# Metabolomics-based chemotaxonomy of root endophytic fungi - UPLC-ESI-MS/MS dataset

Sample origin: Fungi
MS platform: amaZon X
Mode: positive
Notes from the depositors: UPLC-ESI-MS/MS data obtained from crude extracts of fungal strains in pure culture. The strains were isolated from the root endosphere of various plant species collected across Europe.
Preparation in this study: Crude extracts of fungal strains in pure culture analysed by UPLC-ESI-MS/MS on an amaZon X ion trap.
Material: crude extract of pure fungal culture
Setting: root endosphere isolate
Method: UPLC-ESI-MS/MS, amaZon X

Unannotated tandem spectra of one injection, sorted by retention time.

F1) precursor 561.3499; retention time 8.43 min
{[245.031, 11]; [273.022, 14]; [471.062, 10]; [481.043, 29]; [482.080, 13]; [497.048, 53]; [498.045, 18]; [499.061, 46]; [500.059, 15]; [515.040, 22]; [517.062, 8]; [525.014, 42]; [543.016, 100]; [543.999, 34]}

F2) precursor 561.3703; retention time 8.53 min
{[272.986, 14]; [481.051, 33]; [482.054, 8]; [496.992, 40]; [498.003, 14]; [499.050, 49]; [500.036, 14]; [515.031, 23]; [516.013, 8]; [525.019, 36]; [526.011, 12]; [542.990, 100]; [543.981, 27]; [545.035, 14]}

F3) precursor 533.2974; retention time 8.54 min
{[453.056, 6]; [469.064, 6]; [470.089, 4]; [471.058, 5]; [489.128, 5]; [496.991, 11]; [498.023, 3]; [515.026, 100]; [516.017, 27]; [516.986, 6]}

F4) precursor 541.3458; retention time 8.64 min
{[471.059, 4]; [485.039, 29]; [486.038, 6]; [498.060, 9]; [499.019, 100]; [500.000, 26]; [500.993, 7]; [512.993, 86]; [513.996, 27]; [514.979, 6]; [522.979, 7]; [525.979, 14]; [526.936, 3]}

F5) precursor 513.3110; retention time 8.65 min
{[379.739, 16]; [380.004, 49]; [441.074, 19]; [456.947, 15]; [468.086, 16]; [468.976, 100]; [470.081, 15]; [482.942, 20]; [485.057, 33]; [494.207, 22]; [495.015, 80]; [496.056, 37]; [496.992, 23]; [497.989, 23]}

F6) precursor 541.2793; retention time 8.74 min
{[469.996, 3]; [485.022, 34]; [486.044, 8]; [498.024, 9]; [498.996, 100]; [500.006, 38]; [500.956, 4]; [513.024, 88]; [513.984, 29]; [515.009, 6]; [525.986, 13]; [526.943, 4]}

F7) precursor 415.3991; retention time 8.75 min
{[119.073, 100]; [120.086, 8]; [127.061, 8]; [133.023, 12]; [134.054, 4]; [246.918, 6]; [277.014, 14]; [295.063, 32]; [296.155, 5]; [355.084, 4]; [396.273, 5]; [397.189, 19]; [398.100, 8]; [399.204, 3]}

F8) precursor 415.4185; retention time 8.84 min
{[119.083, 100]; [120.145, 15]; [133.028, 10]; [151.106, 10]; [209.019, 25]; [277.139, 17]; [295.092, 41]; [353.066, 10]; [371.211, 14]; [383.154, 42]; [385.379, 12]; [397.153, 88]; [398.189, 11]; [399.073, 13]}

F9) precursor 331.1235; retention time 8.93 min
{[109.130, 6]; [187.136, 6]; [189.124, 13]; [191.176, 14]; [221.085, 13]; [223.137, 9]; [253.162, 7]; [267.177, 8]; [277.171, 6]; [295.199, 56]; [296.194, 11]; [311.154, 8]; [313.183, 100]; [314.152, 19]}

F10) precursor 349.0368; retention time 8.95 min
{[221.131, 4]; [295.191, 7]; [313.179, 17]; [329.237, 7]; [331.192, 100]; [332.150, 11]}

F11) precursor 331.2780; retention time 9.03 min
{[147.069, 15]; [187.089, 19]; [189.171, 16]; [191.151, 21]; [221.075, 18]; [223.130, 15]; [237.157, 13]; [273.149, 13]; [293.163, 27]; [295.172, 57]; [311.151, 71]; [312.215, 18]; [313.150, 100]; [314.128, 11]}

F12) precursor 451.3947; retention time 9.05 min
{[339.215, 100]; [340.165, 25]; [341.180, 7]; [371.238, 27]; [372.242, 7]; [385.309, 4]; [389.147, 4]; [401.204, 79]; [402.232, 15]; [403.165, 5]; [423.306, 4]; [432.245, 10]; [433.185, 64]; [434.263, 17]}
